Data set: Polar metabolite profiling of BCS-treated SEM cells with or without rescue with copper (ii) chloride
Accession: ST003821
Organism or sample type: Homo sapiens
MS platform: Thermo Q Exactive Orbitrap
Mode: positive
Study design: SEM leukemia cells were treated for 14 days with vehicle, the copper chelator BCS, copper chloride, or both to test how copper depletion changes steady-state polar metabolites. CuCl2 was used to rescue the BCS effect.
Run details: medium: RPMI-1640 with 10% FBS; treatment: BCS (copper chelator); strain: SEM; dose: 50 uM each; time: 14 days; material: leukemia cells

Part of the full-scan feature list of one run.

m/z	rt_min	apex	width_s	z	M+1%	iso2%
190.071	9.41	8.9e5	10	-	-	-
104.071	9.44	3.7e6	9	1	4	-
164.055	9.44	9.1e5	13	-	-	-
333.085	9.49	4.5e6	33	1	12	-
102.055	9.49	3.8e6	4	-	-	-
144.077	9.49	9.2e5	25	-	-	-
84.044	9.51	9.8e6	6	1	5	-
302.097	9.51	3.9e6	13	1	10	-
136.064	9.51	2.1e6	6	-	-	-
104.107	9.53	1.7e7	15	1	5	-
106.050	9.53	3.9e6	15	1	5	-
252.108	9.53	1.7e6	10	1	12	-
148.060	9.56	2.4e8	10	1	6	1
130.050	9.56	1.0e8	10	1	4	1
212.095	9.56	2.0e7	15	1	8	4
102.055	9.56	1.0e7	7	1	5	-
154.074	9.56	1.0e7	10	-	-	-
131.053	9.56	5.8e6	7	1	2	-
76.039	9.56	1.6e6	12	-	-	-
170.042	9.56	1.6e6	9	-	-	-
146.165	9.56	1.2e6	43	1	9	-
149.057	9.56	1.0e6	10	-	-	-
355.067	9.56	8.4e5	30	1	15	-
136.064	9.58	2.8e6	6	-	-	-
171.076	9.58	1.4e6	12	1	8	-
110.057	9.58	1.3e6	12	-	-	-
238.045	9.58	1.0e6	9	-	-	-
131.034	9.58	8.5e5	10	-	-	-
216.063	9.61	3.1e6	10	1	7	-
340.026	9.63	9.2e5	21	-	-	-
184.063	9.66	1.7e6	12	-	-	-
222.029	9.66	1.2e6	12	-	-	-
184.060	9.66	1.1e6	12	-	-	-
104.107	9.68	9.7e6	10	-	-	-
339.107	9.71	4.3e6	12	1	10	-
395.159	9.71	2.5e6	12	1	13	-
184.073	9.73	4.0e8	22	1	5	1
367.137	9.73	6.3e7	10	1	10	2
206.055	9.73	5.0e6	15	1	7	-
156.042	9.73	1.6e6	16	-	-	-
389.120	9.73	1.4e6	10	1	10	-
185.070	9.73	1.4e6	10	-	-	-
427.104	9.76	5.2e6	10	1	15	3
125.000	9.76	2.2e6	22	-	-	-
184.065	9.78	2.6e6	22	-	-	-
242.126	9.78	1.0e6	12	-	-	-
262.050	9.81	1.6e7	24	1	3	3
184.066	9.81	1.5e6	15	-	-	-
102.128	9.81	9.0e5	127	-	-	-
176.103	9.83	1.4e6	15	-	-	-
159.076	9.83	1.3e6	13	1	6	-
399.143	9.86	4.4e6	22	1	14	4
688.129	9.88	3.8e6	10	1	27	11
139.055	9.88	1.8e6	13	-	-	-
321.092	9.91	2.0e6	13	1	14	-
149.023	9.93	2.3e6	76	-	-	-
527.051	9.93	2.3e6	18	1	24	10
505.069	9.95	9.9e7	12	1	21	8
508.072	9.95	1.2e7	12	1	14	8
306.074	9.95	3.3e6	10	1	10	4
475.094	9.95	2.1e6	13	1	18	12
114.091	9.95	1.5e6	760	-	-	-
173.021	9.98	1.3e7	12	1	3	1
98.984	9.98	3.3e6	10	-	-	-
140.011	9.98	8.4e5	12	-	-	-
195.003	10.00	1.4e6	16	-	-	-
263.087	10.05	1.1e6	15	1	12	-
250.092	10.05	9.8e5	13	1	10	-
166.071	10.13	4.1e7	15	1	6	1
120.065	10.15	8.8e5	19	-	-	-
428.035	10.20	3.9e6	13	1	12	3
189.196	10.23	3.7e6	78	-	-	-
608.088	10.25	1.0e6	12	1	21	-
249.045	10.38	1.9e6	15	-	-	-
275.087	10.40	1.4e6	11	1	11	-
131.118	10.40	8.5e5	23	1	6	-
263.124	10.55	8.5e5	12	1	10	-
207.061	10.63	1.3e7	17	1	7	1
335.073	10.63	9.1e5	11	1	10	-
128.034	10.65	1.6e7	12	1	5	1
144.982	10.65	2.0e6	91	1	5	41
172.024	10.65	2.0e6	12	1	6	-
145.061	10.65	1.6e6	12	1	5	-
146.045	10.65	1.3e6	11	-	-	-
270.148	10.65	9.1e5	21	1	10	-
203.053	10.68	6.7e6	9	1	6	1
161.056	10.68	1.5e6	14	1	7	-
244.079	10.68	1.2e6	12	1	9	-
234.077	10.68	8.5e5	17	-	-	-
230.027	10.70	1.1e6	14	-	-	-
273.037	10.96	1.2e6	18	1	8	-
261.071	10.98	2.4e6	11	1	10	3
88.112	10.98	1.5e6	110	1	5	-
231.011	11.03	1.3e6	9	1	7	-
365.081	11.08	1.2e6	33	-	-	-
291.129	11.11	1.6e6	12	1	10	-
303.047	11.11	9.4e5	18	-	-	-
508.002	11.18	1.4e7	13	1	12	3
529.971	11.18	4.8e6	13	1	24	16
570.996	11.18	1.9e6	13	1	25	16
213.098	11.21	8.8e5	33	1	11	-
149.023	11.26	2.3e6	31	-	-	-
116.034	11.26	1.3e6	12	-	-	-
706.010	11.26	1.3e6	10	1	30	19
177.051	11.28	3.6e7	12	1	5	1
134.045	11.28	3.0e7	12	1	5	1
159.040	11.28	5.4e6	12	1	5	-
88.039	11.28	1.9e6	10	-	-	-
136.062	11.28	1.8e6	19	1	6	-
215.006	11.28	1.1e6	12	-	-	-
353.093	11.28	1.1e6	9	1	11	-
199.033	11.31	1.9e7	12	1	5	1
375.074	11.31	1.3e6	10	1	10	-
154.098	11.48	1.8e6	32	1	7	-
305.097	11.51	8.9e5	9	1	12	-
149.023	11.53	2.0e6	11	-	-	-
242.642	11.61	1.2e6	14	2	22	-
165.088	11.63	1.5e6	18	-	-	-
149.023	11.68	2.0e6	11	-	-	-
307.076	11.84	1.6e6	11	1	10	-
149.023	12.04	2.0e6	14	-	-	-
184.108	12.14	1.4e6	84	-	-	-
165.088	12.27	3.6e6	26	-	-	-
149.023	12.34	2.1e6	21	-	-	-
149.023	12.57	2.1e6	21	-	-	-
306.092	12.62	7.1e6	11	1	10	2
263.087	12.62	1.8e6	11	1	9	-
633.157	12.62	1.5e6	9	1	23	6
328.074	12.65	8.1e6	12	1	11	2
344.048	12.65	1.8e6	12	1	11	7
133.097	12.85	1.1e6	18	1	5	-
149.023	12.93	2.1e6	8	-	-	-
149.023	13.13	2.1e6	14	-	-	-
523.998	13.13	1.6e6	17	1	13	3
161.128	13.21	9.4e5	23	1	7	-
165.088	13.34	5.6e6	64	-	-	-
156.077	13.54	2.8e6	125	1	6	-
149.023	13.64	2.2e6	37	-	-	-
147.113	13.79	8.5e5	6	-	-	-
149.023	13.87	2.1e6	6	-	-	-
147.113	13.90	1.9e6	6	-	-	-
165.088	13.92	6.7e6	64	-	-	-
322.076	13.92	1.8e6	12	1	14	2
344.057	13.92	1.3e6	12	1	12	-
155.127	13.97	7.6e6	20	-	-	-
137.103	13.97	4.3e6	18	-	-	-
130.086	13.97	1.5e6	18	1	7	-
149.023	14.20	2.3e6	9	-	-	-
146.165	14.50	1.9e6	96	-	-	-
175.119	14.55	7.0e7	26	1	6	-
176.116	14.55	9.5e5	26	1	7	-
185.127	14.58	3.6e7	26	-	-	-
184.124	14.58	1.6e6	27	-	-	-
149.023	14.81	2.4e6	30	-	-	-
100.087	15.16	3.5e6	90	1	4	-
118.086	15.50	8.9e5	236	-	-	-
149.023	15.57	2.1e6	20	-	-	-
146.165	15.65	2.0e6	49	-	-	-
149.023	15.73	2.2e6	11	-	-	-
146.165	15.95	2.2e6	18	-	-	-
149.023	16.03	2.1e6	18	-	-	-
146.165	16.18	2.2e6	9	-	-	-
212.095	16.21	1.1e7	86	-	-	-
149.023	16.29	2.3e6	20	-	-	-
88.076	16.31	1.0e6	566	1	5	-
146.165	16.46	2.2e6	34	-	-	-
149.023	16.49	2.4e6	23	-	-	-
149.023	16.92	2.1e6	14	-	-	-
165.087	17.72	1.9e6	38	-	-	-
149.023	17.80	2.1e6	52	-	-	-
149.023	18.03	2.0e6	11	-	-	-
149.023	18.28	2.1e6	14	-	-	-
130.958	18.38	1.4e6	6	-	-	-
727.816	18.50	1.2e6	19	-	-	-
968.769	18.50	1.0e6	20	1	20	-
466.839	18.50	8.5e5	16	1	21	-
486.864	18.53	5.3e6	22	1	7	-
570.844	18.53	5.2e6	19	-	-	-
676.804	18.53	3.8e6	20	-	-	-
592.801	18.53	3.3e6	19	-	-	-
548.865	18.53	2.8e6	20	-	-	-
800.806	18.53	2.2e6	18	-	-	-
612.833	18.53	1.4e6	19	-	-	-
760.785	18.53	1.4e6	20	1	16	-
696.814	18.53	1.3e6	19	-	-	-
844.767	18.53	1.2e6	18	1	18	-
435.853	18.53	1.1e6	20	-	-	-
769.804	18.53	1.0e6	16	-	-	-
674.831	18.53	9.7e5	19	-	-	-
128.953	18.55	3.6e8	25	-	-	-
234.917	18.55	9.3e7	23	1	3	1
274.910	18.55	8.4e7	22	1	2	2
168.946	18.55	3.8e7	25	1	1	1
380.873	18.55	2.8e7	20	1	4	-
446.845	18.55	2.1e7	20	1	5	3
318.899	18.55	1.2e7	22	1	4	-
486.838	18.55	1.0e7	20	1	5	-
424.863	18.55	9.3e6	20	-	-	-
402.880	18.55	9.2e6	20	-	-	-
208.938	18.55	7.2e6	22	-	-	-
508.845	18.55	5.2e6	19	1	7	3
530.828	18.55	4.2e6	20	1	8	5
314.902	18.55	3.8e6	22	1	3	-
632.843	18.55	3.4e6	20	1	13	4
738.807	18.55	3.0e6	18	1	12	-
698.787	18.55	2.9e6	18	1	10	-
130.958	18.55	2.4e6	16	-	-	-
212.936	18.55	2.2e6	23	-	-	-
720.770	18.55	1.8e6	18	-	-	-
884.787	18.55	1.7e6	18	1	14	-
398.883	18.55	1.6e6	22	-	-	-
581.836	18.55	1.4e6	18	1	8	-
928.754	18.55	1.4e6	13	1	13	-
764.730	18.55	1.2e6	19	-	-	-
610.860	18.55	1.1e6	19	-	-	-
864.777	18.55	1.0e6	19	-	-	-
853.786	18.55	9.7e5	20	-	-	-
340.880	18.58	4.3e7	20	1	3	2
552.811	18.58	9.4e6	20	1	7	-
296.917	18.58	7.0e6	23	1	5	-
592.827	18.58	4.3e6	19	1	9	-
464.881	18.58	4.1e6	22	1	8	4
658.771	18.58	3.6e6	18	1	8	7
716.824	18.58	2.9e6	20	1	15	4
526.883	18.58	2.8e6	22	-	-	-
822.789	18.58	2.3e6	19	1	15	-
420.866	18.58	1.8e6	20	-	-	-
354.894	18.58	1.6e6	20	-	-	-
685.822	18.58	1.5e6	18	-	-	-
623.824	18.58	1.1e6	18	-	-	-
780.795	18.58	1.1e6	19	-	-	-
826.735	18.58	1.0e6	15	-	-	-
634.815	18.58	1.0e6	20	-	-	-
358.917	18.58	9.7e5	19	-	-	-
519.838	18.58	9.7e5	13	-	-	-
252.928	18.60	5.7e6	25	1	3	-
614.806	18.60	4.2e6	18	1	6	4
636.788	18.60	3.8e6	20	1	8	5
128.958	18.60	2.9e6	23	-	-	-
128.957	18.60	2.5e6	22	-	-	-
906.771	18.60	2.1e6	18	1	17	-
782.768	18.60	1.7e6	19	1	14	-
804.752	18.60	1.3e6	19	1	16	-
707.805	18.60	1.2e6	16	1	13	-
665.817	18.60	1.2e6	19	-	-	-
128.947	18.60	1.2e6	16	-	-	-
541.819	18.60	1.1e6	16	-	-	-
601.846	18.60	1.1e6	18	1	16	-
742.753	18.60	1.1e6	18	-	-	-
499.827	18.60	9.5e5	18	-	-	-
811.797	18.60	9.3e5	19	1	17	-
749.794	18.60	9.0e5	20	-	-	-
550.838	18.60	8.9e5	16	-	-	-
358.891	18.63	4.3e6	20	-	-	-
654.826	18.63	4.3e6	20	1	11	-
129.957	18.63	4.0e6	25	-	-	-
643.834	18.63	1.3e6	19	-	-	-
539.847	18.63	1.1e6	19	-	-	-
694.841	18.63	1.1e6	22	-	-	-
833.780	18.63	9.4e5	13	-	-	-
698.760	18.63	8.7e5	20	-	-	-
128.949	18.70	2.1e6	26	-	-	-
128.949	18.75	1.7e6	10	-	-	-
144.927	18.90	3.4e6	8	-	-	-
146.165	18.92	4.5e6	63	-	-	-
250.891	19.00	1.2e6	11	-	-	-
290.884	19.00	1.0e6	11	-	-	-
144.927	19.02	7.1e6	9	1	1	7
266.865	19.07	9.2e5	9	-	-	-
178.873	19.12	1.7e6	6	-	-	-
78.956	19.12	1.2e6	24	-	-	-
282.839	19.12	9.4e5	14	-	-	-
146.165	19.15	3.7e6	8	-	-	-
160.901	19.18	9.1e6	23	1	1	14
149.023	19.23	2.1e6	28	-	-	-
298.813	19.23	1.2e6	26	-	-	-
314.787	19.25	9.9e5	20	-	-	-
176.875	19.28	1.4e7	20	1	1	22
94.930	19.28	5.6e6	21	-	-	-
96.928	19.28	9.0e5	21	-	-	-
250.051	19.33	9.6e5	38	-	-	-
146.165	19.43	4.4e6	46	1	8	-
149.023	19.92	2.0e6	26	-	-	-
212.095	19.95	5.1e6	72	-	-	-
